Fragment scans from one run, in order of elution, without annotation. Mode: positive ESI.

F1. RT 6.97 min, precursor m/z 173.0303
97.0078 2
99.0034 10
122.0195 62
132.0038 19
150.0145 100
173.0303 4

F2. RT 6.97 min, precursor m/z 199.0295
78.9973 3
97.0078 18
106.9921 40
125.0028 100
130.0081 2
148.0188 3
158.0033 47
176.0138 31

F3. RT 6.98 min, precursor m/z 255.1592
81.0702 5
83.0494 10
109.1015 5
111.0443 100
119.0858 10
121.1014 18
129.0549 6
133.1014 6
157.1016 5
159.1172 13
161.0966 5
177.1278 5
179.1070 7
183.1173 5
201.1277 5
209.1540 6
219.1386 15
237.1493 6

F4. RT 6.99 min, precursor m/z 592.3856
122.0967 7
140.1073 72
514.3528 2
532.3653 4
574.3757 12
592.3862 100

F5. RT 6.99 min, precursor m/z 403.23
85.0647 2
93.0700 2
123.9435 1
135.0804 2
147.0810 2
151.0757 1
253.7198 1
261.1311 65
261.1581 2
295.1671 2
358.1666 2
385.1638 3
403.2307 100

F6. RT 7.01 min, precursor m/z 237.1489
83.0495 17
107.0855 22
111.0443 100
119.0858 25
121.1014 38
123.0804 20
131.0854 19
133.1014 24
137.0963 30
159.1172 41
161.0965 18
173.1330 22
177.0919 17
177.1278 38
179.1067 53
191.1433 20
219.1387 50
237.1482 47

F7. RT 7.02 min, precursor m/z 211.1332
81.0702 4
107.0858 13
109.0651 5
109.1015 8
115.0757 4
119.0858 15
121.1015 7
123.0806 12
123.1170 15
133.1014 9
135.0806 4
137.0962 5
147.1171 30
151.1121 100
165.1279 11
175.1122 11
193.1227 22
211.1337 9

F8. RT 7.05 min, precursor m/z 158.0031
78.9973 7
97.0078 46
106.9921 37
125.0027 100
130.0081 2
148.0188 4

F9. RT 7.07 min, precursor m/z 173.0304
97.0077 3
99.0034 11
122.0194 62
132.0037 19
150.0144 100
173.0304 4

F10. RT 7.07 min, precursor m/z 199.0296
78.9973 3
97.0078 18
106.9921 38
125.0027 100
148.0188 4
158.0032 45
176.0137 30

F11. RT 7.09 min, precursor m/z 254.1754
95.0857 8
109.1015 20
135.0801 16
137.0965 22
139.0757 12
149.1329 13
151.1488 8
163.0757 5
167.1436 8
177.1277 14
180.1020 10
191.1070 14
193.1590 12
195.1383 100
219.1390 8
230.9578 8
237.1496 14
254.1741 17

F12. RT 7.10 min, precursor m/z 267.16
109.0651 22
113.0599 17
121.1013 13
123.0806 18
137.0962 14
139.0757 12
161.1332 13
163.1124 15
169.0863 100
179.1071 15
189.1278 18
191.1071 13
203.1434 15
207.1383 16
209.1178 49
231.1385 14
249.1486 25
267.1585 43

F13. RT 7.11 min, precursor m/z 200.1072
106.9922 4
117.0700 14
125.0027 9
128.9509 12
135.9455 4
144.0810 4
145.0650 42
146.9615 10
153.9561 4
155.0857 10
158.9616 4
165.0702 15
167.0732 11
172.1123 3
176.9828 4
182.0967 100
183.0807 12
200.1073 82

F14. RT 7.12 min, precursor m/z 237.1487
81.0702 6
83.0495 5
93.0702 7
95.0858 8
107.0857 19
109.1014 7
117.0700 5
119.0858 5
121.1013 11
131.0858 7
133.1014 13
135.0807 97
149.0965 6
173.1330 17
175.1122 6
191.1434 100
219.1385 8
237.1490 70

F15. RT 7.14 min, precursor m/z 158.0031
78.9973 8
97.0078 44
106.9921 38
125.0027 100
130.0081 2
148.0187 4

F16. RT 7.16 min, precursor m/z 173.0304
97.0078 3
99.0034 11
122.0195 65
132.0038 20
145.0356 2
150.0145 100
173.0304 4

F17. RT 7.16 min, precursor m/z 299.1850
83.0858 24
107.0857 28
109.1014 83
123.0807 17
125.0964 42
127.0753 20
135.0807 27
137.0963 74
143.1072 18
155.1069 34
175.1489 19
193.1594 35
217.1594 27
235.1700 52
245.1540 100
253.1804 47
263.1646 42
281.1751 47

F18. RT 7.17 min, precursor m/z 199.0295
78.9973 3
97.0078 18
106.9921 38
121.1014 2
125.0028 100
130.0081 2
148.0188 4
158.0033 43
176.0137 30

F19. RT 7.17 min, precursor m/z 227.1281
97.0650 5
100.1122 14
107.0857 8
109.0650 35
111.0443 8
113.0599 11
121.1014 33
123.0806 100
135.0806 18
139.1119 6
145.1013 8
149.0964 34
163.1121 19
169.0863 59
173.0964 6
191.1069 19
209.1176 5
227.1279 12

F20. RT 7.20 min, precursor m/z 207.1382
107.0858 30
109.1015 38
119.0858 40
121.1013 22
123.0808 26
133.1018 22
147.0807 38
147.1172 49
149.0965 24
151.0757 41
161.0963 26
161.1329 38
165.0915 54
165.1279 39
179.1435 30
189.0912 46
189.1276 51
207.1380 100

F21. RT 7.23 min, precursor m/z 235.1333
105.0702 6
107.0859 11
119.0857 11
121.1014 25
131.0858 9
137.0602 6
137.1329 7
147.0806 16
147.1170 20
149.0964 26
161.1331 10
165.1278 10
175.1130 7
177.0914 7
189.1276 20
207.1385 100
217.1233 6
235.1325 40

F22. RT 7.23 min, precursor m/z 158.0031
78.9973 7
97.0077 44
106.9920 37
125.0026 100
130.0080 2
148.0186 4

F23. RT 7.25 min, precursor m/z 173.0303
97.0078 3
99.0034 12
122.0194 66
132.0037 19
145.0355 2
150.0144 100
173.0304 4

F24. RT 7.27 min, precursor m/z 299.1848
83.0858 26
107.0858 31
109.1013 80
111.0442 27
125.0965 44
127.0754 30
135.0806 36
137.0962 84
143.1068 26
155.1070 37
175.1483 24
193.1589 44
217.1588 36
235.1693 58
245.1539 100
253.1798 47
263.1649 49
281.1748 48

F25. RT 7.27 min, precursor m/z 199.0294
78.9973 3
97.0077 19
106.9921 39
125.0027 100
130.0080 2
148.0187 4
158.0032 44
176.0137 32

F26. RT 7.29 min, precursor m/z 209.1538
84.9598 13
93.0700 12
95.0856 11
99.0441 16
105.0700 14
107.0856 15
119.0856 11
121.1014 11
123.0806 100
131.0857 19
133.1013 29
135.0806 14
147.1171 11
149.1327 10
151.1120 36
173.1328 27
191.1431 25
209.1538 23

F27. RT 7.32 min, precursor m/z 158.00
78.9973 7
97.0077 45
106.9920 39
125.0026 100
130.0080 2
148.0186 4

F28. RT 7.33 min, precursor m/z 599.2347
131.0557 4
138.9571 6
214.1591 18
229.1824 11
279.1474 5
291.9678 5
332.2381 6
409.3204 6
427.3351 41
471.3223 100
599.2311 75

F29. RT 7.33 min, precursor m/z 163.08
93.0700 2
95.0493 4
95.0857 2
105.0336 100
107.0856 4
116.9663 2
121.1013 3
122.0194 3
139.9822 4
140.0300 26

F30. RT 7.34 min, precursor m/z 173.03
97.0078 3
99.0034 12
122.0193 63
132.0037 20
150.0144 100
173.0303 3

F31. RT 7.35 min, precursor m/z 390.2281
85.0650 100
228.1397 2
256.1338 7
288.1595 27
312.1963 3
340.1917 9
372.2176 49
390.2331 9

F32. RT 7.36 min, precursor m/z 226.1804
81.0701 21
83.0857 19
93.0700 9
95.0856 20
97.0649 6
97.1013 13
107.0856 16
111.0805 7
121.1013 15
124.1123 7
138.1279 5
163.1483 32
173.1327 9
180.1749 70
181.1588 11
198.1854 9
208.1698 8
226.1805 100

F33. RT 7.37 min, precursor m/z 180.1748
95.0495 6
97.9915 41
105.0337 100
106.0369 4
107.0857 2
113.9643 2
115.0066 2
116.0021 45
120.0812 2
124.0395 2
133.0176 17
134.0129 8
134.1045 4
151.0281 15
156.9754 3
162.1003 3
174.9853 54
180.1750 14

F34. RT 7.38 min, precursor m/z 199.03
78.9973 3
97.0078 18
106.9921 39
125.0027 100
130.0079 2
148.0186 4
158.0032 45
176.0137 30

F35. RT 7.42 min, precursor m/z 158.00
78.9973 7
97.0077 43
106.9920 37
125.0026 100
130.0080 2
148.0186 4

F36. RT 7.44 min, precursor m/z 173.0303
97.0078 2
99.0034 11
122.0194 63
132.0037 19
150.0144 100
173.0304 4

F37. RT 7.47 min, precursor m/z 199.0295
78.9973 3
97.0078 18
106.9921 39
125.0027 100
130.0079 2
148.0187 3
158.0032 44
176.0137 29

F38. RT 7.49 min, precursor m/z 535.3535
94.8886 2
188.2314 2
202.1600 11
216.1755 4
217.1830 2
226.1593 3
227.1684 4
230.1555 8
245.1775 31
254.1928 2
271.3360 2
282.2205 3
322.2524 27
473.3534 88
491.3632 58
535.3557 100

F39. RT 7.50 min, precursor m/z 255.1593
95.0858 6
107.0855 7
109.1013 10
121.1015 7
123.0806 8
135.1167 7
137.0963 25
153.0910 9
173.1333 6
181.0868 21
191.1433 8
195.1019 15
208.9792 9
209.1541 12
219.1385 32
227.0823 14
237.1489 100
255.1590 23

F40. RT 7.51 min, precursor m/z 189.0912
105.0702 6
119.0858 4
121.0289 6
128.0622 10
133.1015 3
138.0345 3
143.0858 82
145.1016 5
148.0187 11
161.0965 100
166.0294 27
189.0912 21

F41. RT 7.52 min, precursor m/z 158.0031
78.9973 7
97.0078 44
106.9921 38
125.0027 100
130.0081 2
148.0187 4

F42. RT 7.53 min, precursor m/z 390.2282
85.0650 100
228.1391 2
256.1336 7
288.1595 29
340.1914 10
372.2179 57
390.2244 3

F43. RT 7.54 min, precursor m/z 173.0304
97.0078 3
99.0034 11
122.0194 62
132.0038 19
150.0145 100
173.0304 4

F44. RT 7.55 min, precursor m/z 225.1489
81.0701 9
95.0857 12
107.0856 13
109.1015 15
119.0858 17
121.1014 100
123.0808 8
123.1169 11
137.0963 13
149.0965 9
161.1328 37
165.0914 8
165.1280 12
179.1434 23
189.1278 8
207.1383 35
214.9723 8
225.1491 33

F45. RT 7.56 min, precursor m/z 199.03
78.9973 3
97.0078 19
106.9921 37
125.0027 100
130.0081 2
148.0186 3
158.0032 46
176.0137 32

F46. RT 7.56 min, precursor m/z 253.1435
95.0857 9
99.0442 17
107.0857 20
123.0806 30
133.1015 22
135.0806 23
147.1172 24
149.0965 9
159.0810 9
175.1121 44
177.0914 28
189.1277 11
193.1226 34
195.1019 21
207.1385 20
217.1230 57
235.1333 100
253.1432 24

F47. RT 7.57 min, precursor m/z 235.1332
107.0857 10
119.0858 12
121.1014 24
123.0806 10
131.0860 8
137.0601 7
137.1327 7
147.0806 12
147.1171 17
149.0965 27
161.1329 11
165.1276 8
171.1176 7
175.1121 9
189.1279 19
207.1383 100
217.1226 9
235.1328 32

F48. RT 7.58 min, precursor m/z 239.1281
83.0495 6
95.0495 6
95.0858 5
105.0337 97
109.1014 8
117.0912 5
119.0861 5
121.1012 6
123.0806 8
137.0963 5
163.0758 100
163.1121 7
179.1071 11
181.0862 5
197.1177 16
221.1183 5
221.1543 8
239.1271 17

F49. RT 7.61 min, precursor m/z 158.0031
78.9973 7
97.0078 44
106.9921 37
125.0027 100
130.0080 2
148.0187 4

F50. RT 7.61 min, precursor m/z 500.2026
201.1513 1
214.1594 10
228.1745 1
229.1829 14
256.2061 5
298.2539 1
342.2796 9
354.2802 2
356.2963 2
358.2745 1
372.2906 12
500.2027 100

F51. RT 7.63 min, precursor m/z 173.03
97.0078 3
99.0034 11
122.0195 65
132.0038 20
145.0355 2
150.0145 100
173.0304 4

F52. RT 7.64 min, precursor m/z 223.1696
81.0701 7
95.0493 15
95.0857 4
99.0442 100
105.0700 4
107.0857 13
109.0649 4
109.1013 5
121.1013 6
123.1169 9
145.1013 7
147.1170 14
163.1484 22
176.9809 7
187.1484 5
199.9969 6
205.1591 12
223.1693 4

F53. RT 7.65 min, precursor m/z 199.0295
78.9973 3
97.0078 18
106.9921 38
125.0027 100
130.0081 2
148.0188 4
158.0033 43
176.0137 29

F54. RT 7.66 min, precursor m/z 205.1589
81.0702 69
95.0493 100
95.0857 22
105.0701 34
107.0857 26
109.0650 50
109.1014 46
119.0858 33
123.0806 30
123.1170 81
135.0806 24
145.1015 43
147.1171 94
149.0964 25
161.1329 24
163.1485 29
187.1485 32
205.1591 93

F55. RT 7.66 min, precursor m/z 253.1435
107.0857 54
109.1013 42
119.0858 25
121.1013 29
123.0807 49
133.1013 40
135.0806 59
147.1171 54
159.1174 30
175.1123 74
177.0912 42
189.1274 33
193.1227 68
195.1018 36
217.1232 63
235.1333 100
235.1690 27
253.1432 64

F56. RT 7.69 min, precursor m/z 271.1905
83.0858 13
95.0858 16
107.0858 17
109.1014 73
115.0756 18
119.0858 19
121.1014 10
149.1329 100
159.1174 9
165.1642 10
175.1486 9
189.1642 34
193.1592 9
207.1750 11
217.1593 24
225.1855 9
235.1700 13
253.1803 15

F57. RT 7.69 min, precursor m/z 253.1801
95.0857 38
107.0857 77
109.1014 95
119.0858 42
121.1015 49
133.1014 69
135.0807 76
149.1332 46
159.1172 65
175.1121 65
175.1486 45
193.1226 60
195.1020 38
217.1243 47
217.1593 100
235.1333 77
235.1691 48
253.1788 45

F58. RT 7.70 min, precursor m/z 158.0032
78.9973 7
97.0078 44
106.9921 36
125.0027 100
148.0188 4

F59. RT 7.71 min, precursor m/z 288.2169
83.0857 14
95.0857 18
107.0858 14
109.1014 83
115.0755 23
119.0854 18
125.1329 20
149.1329 100
165.1644 15
175.1487 14
189.1641 44
207.1753 26
217.1592 45
225.1858 33
235.1696 35
247.1302 19
253.1804 68
271.1911 28

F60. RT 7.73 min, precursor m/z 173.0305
97.0078 3
99.0034 11
122.0195 62
132.0038 19
145.0356 2
150.0145 100
173.0305 4

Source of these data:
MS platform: Q-Exactive
Study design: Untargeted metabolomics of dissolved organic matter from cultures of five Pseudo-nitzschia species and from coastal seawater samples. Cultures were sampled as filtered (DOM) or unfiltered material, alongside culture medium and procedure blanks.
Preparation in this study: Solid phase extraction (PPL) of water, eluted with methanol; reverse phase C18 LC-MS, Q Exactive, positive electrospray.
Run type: medium control
Material: culture dissolved organic matter
Extract: unfiltered
Title: Pseudonitzschia Metabolomes
Tags: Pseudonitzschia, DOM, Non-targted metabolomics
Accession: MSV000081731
